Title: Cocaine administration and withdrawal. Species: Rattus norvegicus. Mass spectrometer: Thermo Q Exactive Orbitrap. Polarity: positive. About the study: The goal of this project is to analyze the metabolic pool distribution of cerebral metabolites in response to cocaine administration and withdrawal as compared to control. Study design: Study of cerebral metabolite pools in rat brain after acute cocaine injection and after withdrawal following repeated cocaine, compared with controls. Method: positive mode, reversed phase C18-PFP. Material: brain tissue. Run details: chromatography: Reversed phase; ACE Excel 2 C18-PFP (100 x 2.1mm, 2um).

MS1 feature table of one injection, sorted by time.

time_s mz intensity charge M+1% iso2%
267 852.7 4.1e4 - - -
267 503.7 4.0e4 - - -
267 489.7 3.7e4 - - -
268 506.9 8.6e4 - - -
268 839.9 6.4e4 - - -
268 957.7 3.9e4 - - -
268 850.5 3.7e4 - - -
268 962.7 3.4e4 - - -
268 518.1 1.4e5 1 40 -
268 684.8 1.1e5 - - -
268 946.4 6.3e4 1 89 -
268 944.3 6.3e4 1 61 -
268 857.0 5.8e4 1 46 -
268 811.4 5.6e4 - - -
268 954.7 4.8e4 - - -
268 995.6 4.6e4 - - -
268 845.2 4.6e4 1 46 -
268 236.1 3.8e4 - - -
268 961.6 3.5e4 - - -
268 876.1 3.4e4 - - -
268 859.0 3.3e4 1 47 -
268 907.8 3.3e4 - - -
268 891.8 3.2e4 - - -
269 871.4 1.5e5 1 55 -
269 865.6 1.4e5 - - -
269 819.7 8.3e4 - - -
269 879.1 8.1e4 1 48 23
269 873.8 7.6e4 - - -
269 818.4 7.3e4 - - -
269 886.1 7.2e4 - - -
269 851.5 6.3e4 - - -
269 876.9 6.1e4 - - -
269 938.7 6.0e4 1 53 -
269 513.7 5.5e4 1 37 -
269 770.0 5.3e4 - - -
269 856.6 4.3e4 - - -
269 874.3 4.2e4 - - -
269 785.3 4.2e4 - - -
269 791.7 3.8e4 - - -
269 885.1 3.7e4 - - -
